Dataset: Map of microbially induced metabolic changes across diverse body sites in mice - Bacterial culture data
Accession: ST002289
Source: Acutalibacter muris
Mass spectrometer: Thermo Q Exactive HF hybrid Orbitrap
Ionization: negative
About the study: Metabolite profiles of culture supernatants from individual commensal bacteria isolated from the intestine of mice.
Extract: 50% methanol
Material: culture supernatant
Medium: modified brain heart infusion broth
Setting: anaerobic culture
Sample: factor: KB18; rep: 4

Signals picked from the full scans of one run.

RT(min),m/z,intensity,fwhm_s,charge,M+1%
4.21,135.970,2.7e5,16,-,-
4.21,211.071,2.4e5,8,1,8
4.21,306.967,2.3e5,12,1,6
4.21,278.980,2.0e5,12,-,-
4.23,116.928,6.5e5,122,-,-
4.23,82.954,4.5e5,3,-,-
4.24,179.055,8.2e6,16,1,7
4.24,57.975,2.9e6,6,1,0
4.24,225.060,2.1e6,16,1,8
4.24,180.878,8.7e5,12,1,2
4.24,59.013,5.1e5,15,-,-
4.24,287.835,3.3e5,4,1,5
4.24,264.828,3.2e5,9,-,-
4.24,131.034,2.4e5,16,1,5
4.24,180.875,1.6e5,12,1,10
4.24,199.880,1.2e5,11,-,-
4.25,89.024,4.2e6,52,-,-
4.25,161.045,9.9e5,17,1,6
4.25,71.014,9.5e5,16,1,1
4.28,264.071,1.2e6,18,-,-
4.28,340.186,3.5e5,9,-,-
4.28,188.948,1.9e5,22,-,-
4.28,87.008,1.8e5,18,-,-
4.31,367.103,3.2e5,14,1,11
4.32,129.055,1.5e5,10,-,-
4.33,312.093,2.3e6,7,1,12
4.33,84.009,8.1e5,34,-,-
4.33,302.065,2.9e5,7,1,11
4.33,351.104,2.0e5,7,1,16
4.34,119.975,1.0e6,10,1,2
4.34,112.985,7.1e5,58,-,-
4.34,134.047,2.7e5,7,1,5
4.34,266.088,1.5e5,7,1,10
4.35,165.018,1.2e5,8,1,7
4.38,409.144,2.3e5,5,1,15
4.39,229.082,1.6e6,7,1,9
4.43,192.033,4.4e5,5,1,5
4.44,135.031,4.1e6,5,1,5
4.46,326.170,7.7e5,5,1,16
4.47,194.102,1.9e5,15,1,6
4.48,242.122,2.0e5,5,1,4
4.48,409.244,1.5e5,8,1,20
4.50,276.097,1.8e5,6,1,12
4.54,155.873,2.1e5,26,-,-
4.55,190.928,3.6e5,29,1,3
4.55,170.056,1.8e5,9,1,5
4.55,214.082,1.2e5,7,1,7
4.56,132.867,1.3e5,42,-,-
4.56,241.082,1.3e5,6,1,9
4.57,291.097,1.9e5,5,1,12
4.60,241.118,6.6e6,5,1,12
4.60,483.244,4.2e5,3,1,22
4.60,326.134,3.7e5,5,1,15
4.60,421.181,2.5e5,5,1,17
4.60,277.095,1.5e5,5,1,12
4.61,304.113,4.6e5,4,1,10
4.61,309.105,2.6e5,5,1,10
4.64,197.807,7.0e5,12,-,-
4.64,195.810,5.4e5,12,-,-
4.64,199.804,3.0e5,12,-,-
4.65,128.008,1.2e5,2,-,-
4.66,288.875,1.9e5,21,1,6
4.66,129.019,1.8e5,4,-,-
4.66,370.160,1.7e5,5,1,21
4.66,110.957,1.7e5,8,-,-
4.67,227.959,3.5e5,12,-,-
4.67,165.018,1.6e5,11,-,-
4.68,128.007,2.7e5,3,-,-
4.68,471.265,2.2e5,7,1,30
4.68,469.228,2.1e5,5,1,23
4.70,227.103,1.0e7,5,1,11
4.70,455.212,2.9e6,4,1,21
4.70,312.119,2.8e5,5,1,15
4.70,295.032,1.6e5,10,1,11
4.70,312.080,1.5e5,5,1,11
4.70,183.113,1.4e5,5,1,12
4.71,128.035,6.2e7,9,1,0
4.71,129.038,3.4e6,9,1,2
4.71,356.144,2.7e6,4,1,16
4.71,257.077,2.0e6,6,1,11
4.71,231.930,1.1e6,10,1,4
4.71,290.098,6.5e5,5,1,9
4.71,378.126,4.2e5,5,1,14
4.71,187.941,2.5e5,10,-,-
4.71,119.975,1.9e5,15,-,-
4.71,213.051,1.6e5,8,1,10
4.71,178.017,1.4e5,5,-,-
4.72,279.058,1.3e6,10,1,10
4.72,213.012,3.1e5,15,1,6
4.72,268.962,1.7e5,10,1,10
4.73,440.038,1.3e5,8,1,18
4.74,115.003,4.2e5,14,1,4
4.74,135.970,2.4e5,18,-,-
4.74,413.140,2.2e5,13,1,18
4.75,84.009,1.1e6,6,-,-
4.75,263.088,2.2e5,4,1,9
4.75,277.081,1.7e5,4,1,15
4.75,357.001,1.3e5,11,1,12
4.76,134.047,8.9e6,5,1,5
4.76,407.165,5.6e5,8,1,15
